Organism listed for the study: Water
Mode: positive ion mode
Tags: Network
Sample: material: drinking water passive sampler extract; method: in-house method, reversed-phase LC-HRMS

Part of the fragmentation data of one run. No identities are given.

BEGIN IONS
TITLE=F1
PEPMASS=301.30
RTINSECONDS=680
74.0407 5
75.0258 78
76.0236 6
117.0720 4
242.2289 22
243.2288 5
286.2217 100
287.2296 26
288.2154 6
END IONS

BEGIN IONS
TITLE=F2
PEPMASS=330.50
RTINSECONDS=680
75.0246 100
76.0261 7
117.0720 16
242.2311 5
286.2193 20
287.2224 6
328.2651 5
END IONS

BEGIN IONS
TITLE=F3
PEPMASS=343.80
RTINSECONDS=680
75.0246 100
76.0249 5
117.0720 20
242.2289 9
242.2333 7
242.2399 4
286.2193 67
287.2201 16
288.2178 5
288.2249 4
END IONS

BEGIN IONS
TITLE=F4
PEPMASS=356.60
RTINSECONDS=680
74.0419 10
75.0246 100
75.0319 16
76.0261 11
117.0720 32
118.0309 35
182.1902 41
183.1759 16
256.2115 55
257.2059 17
274.2205 17
284.2017 17
284.2136 19
286.2169 19
END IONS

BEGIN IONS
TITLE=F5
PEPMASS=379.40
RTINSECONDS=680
75.0246 100
75.0307 25
76.0261 11
117.0720 56
118.0294 21
149.0234 18
256.2070 47
274.2182 20
286.2265 55
287.2201 18
300.2004 12
328.2677 36
368.2621 46
369.2588 18
END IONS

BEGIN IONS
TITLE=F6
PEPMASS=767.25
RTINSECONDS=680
117.0736 21
286.2193 16
328.2677 100
329.2626 26
329.2728 26
336.0517 17
338.0534 29
340.0481 26
346.2799 26
368.2539 18
391.0489 16
393.0514 13
444.0590 17
446.0497 18
END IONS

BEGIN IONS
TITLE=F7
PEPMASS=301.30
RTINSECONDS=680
74.0394 5
75.0257 84
76.0236 6
117.0719 6
242.2309 14
258.1883 6
286.2190 100
287.2245 32
288.2246 6
END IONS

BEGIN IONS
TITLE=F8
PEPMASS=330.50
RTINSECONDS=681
75.0245 100
76.0260 9
117.0719 17
242.2309 6
242.2352 5
286.2190 22
287.2221 16
328.2673 6
END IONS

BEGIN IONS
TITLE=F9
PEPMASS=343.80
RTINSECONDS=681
75.0245 100
76.0248 4
76.0272 4
117.0719 25
242.2309 9
286.2190 53
287.2173 36
287.2221 37
END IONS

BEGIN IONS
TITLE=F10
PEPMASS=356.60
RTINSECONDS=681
75.0257 100
95.0892 9
117.0734 33
118.0323 24
182.1919 29
183.1738 13
256.2112 46
257.2056 10
274.2155 13
274.2249 13
284.2037 22
286.2190 47
300.1927 10
352.2899 10
END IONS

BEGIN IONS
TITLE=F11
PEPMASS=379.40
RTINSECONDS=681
75.0257 100
117.0719 47
118.0308 21
256.2067 53
257.2101 10
274.2249 17
286.2142 69
287.2221 23
300.2050 16
328.2673 32
329.2622 9
342.2465 12
368.2562 55
369.2638 18
END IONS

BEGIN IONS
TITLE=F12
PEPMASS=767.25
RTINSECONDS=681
117.0719 16
285.0509 15
286.2238 19
328.2673 100
329.2699 27
336.0590 20
338.0504 37
340.0451 35
346.2742 28
368.2535 19
368.2670 22
391.0540 16
393.0453 17
446.0611 15
END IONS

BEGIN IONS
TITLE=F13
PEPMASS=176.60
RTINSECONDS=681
72.9354 35
72.9378 40
75.0257 100
75.0294 42
77.0403 41
91.0533 50
91.0560 42
95.0506 33
98.9611 57
98.9639 34
119.0474 45
119.0520 34
149.0214 92
149.0266 65
END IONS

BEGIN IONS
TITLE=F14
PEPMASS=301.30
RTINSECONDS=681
71.0849 6
75.0257 98
76.0260 8
88.0567 6
117.0688 5
242.2263 18
258.1814 7
286.1902 4
286.2165 100
286.2379 15
287.2220 31
288.2125 6
END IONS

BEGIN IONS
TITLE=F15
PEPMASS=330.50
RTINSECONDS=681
75.0245 100
76.0272 7
117.0718 16
242.2329 6
286.2188 22
287.2244 6
328.2646 6
END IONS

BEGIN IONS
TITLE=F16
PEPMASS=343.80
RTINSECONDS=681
75.0257 100
76.0272 5
117.0718 21
242.2285 8
286.2188 58
287.2196 15
END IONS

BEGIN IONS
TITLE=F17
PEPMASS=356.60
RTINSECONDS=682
74.0442 13
75.0245 100
117.0718 38
118.0307 29
182.1918 37
183.1737 18
226.1837 15
256.2066 53
256.2134 59
257.2123 16
274.2177 26
284.1964 18
284.2083 29
286.2165 58
END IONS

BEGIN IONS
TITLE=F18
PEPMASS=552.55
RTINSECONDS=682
75.0257 27
117.0718 45
286.2236 100
287.2148 16
287.2220 42
328.2723 56
346.2793 82
347.2853 18
358.1515 20
368.2614 18
393.1067 16
399.1537 16
399.1791 15
438.1630 16
END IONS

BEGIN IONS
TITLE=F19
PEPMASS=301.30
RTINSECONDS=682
75.0257 66
76.0272 5
88.0580 5
242.2307 14
286.2212 100
287.2220 27
288.2173 9
END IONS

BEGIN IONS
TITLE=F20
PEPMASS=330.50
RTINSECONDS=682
75.0245 100
76.0260 9
117.0718 18
242.2307 5
286.2188 22
287.2220 7
328.2671 6
END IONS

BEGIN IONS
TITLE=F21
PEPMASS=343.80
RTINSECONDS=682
75.0257 100
76.0260 6
117.0734 27
230.2086 5
230.2129 4
242.2263 11
242.2307 12
286.2212 81
287.2243 61
288.2220 5
END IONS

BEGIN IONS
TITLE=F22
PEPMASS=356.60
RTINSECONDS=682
74.0418 10
75.0257 100
117.0718 29
118.0338 20
182.1880 37
183.1718 12
226.1794 12
256.2111 51
257.2100 12
274.2247 13
284.2107 22
286.2188 29
342.2437 9
352.2870 13
END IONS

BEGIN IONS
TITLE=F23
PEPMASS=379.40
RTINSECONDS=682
75.0245 100
117.0734 44
118.0322 24
149.0214 16
256.2111 51
274.2270 23
286.1974 14
286.2188 76
287.2291 23
300.2097 14
328.2697 37
329.2671 13
368.2641 54
369.2609 15
END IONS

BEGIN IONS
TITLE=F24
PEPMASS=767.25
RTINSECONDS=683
117.0703 12
285.0507 10
286.2236 13
328.2697 100
329.2697 21
336.0563 13
338.0554 26
340.0527 23
346.2714 21
368.2641 15
391.0510 15
393.0535 10
444.0582 10
446.0519 13
END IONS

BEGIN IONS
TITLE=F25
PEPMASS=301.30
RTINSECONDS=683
75.0254 78
76.0207 4
76.0269 7
88.0577 4
117.0698 5
242.2253 19
258.1917 4
286.2200 100
286.2415 5
287.2232 31
288.2137 6
288.2281 4
END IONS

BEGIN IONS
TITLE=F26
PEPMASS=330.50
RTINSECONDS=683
75.0254 100
76.0257 9
117.0714 18
242.2253 6
242.2297 7
286.2177 26
287.2232 8
328.2632 6
328.2683 6
END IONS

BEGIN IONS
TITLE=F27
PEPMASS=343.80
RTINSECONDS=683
75.0254 100
117.0729 19
242.2209 4
242.2275 9
286.2200 56
287.2208 44
END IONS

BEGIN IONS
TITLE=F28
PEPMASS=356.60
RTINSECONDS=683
75.0242 100
76.0244 9
117.0683 30
118.0287 30
182.1873 20
183.1710 11
226.1763 14
256.1965 28
256.2123 38
257.2044 9
274.2236 22
284.2048 16
286.2200 51
342.2449 11
END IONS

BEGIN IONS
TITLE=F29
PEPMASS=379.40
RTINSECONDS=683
75.0242 100
117.0698 44
118.0302 21
149.0242 11
256.2033 45
256.2123 45
274.2212 21
286.2177 56
287.2232 23
300.1913 11
300.2036 11
328.2607 30
368.2545 46
369.2621 12
END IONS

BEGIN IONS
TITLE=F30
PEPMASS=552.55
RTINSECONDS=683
75.0242 33
117.0714 47
248.0289 11
286.2033 14
286.2200 100
287.2232 21
328.2658 34
346.2779 37
347.2760 13
358.1633 13
368.2599 17
403.1523 11
438.1670 18
438.1788 14
END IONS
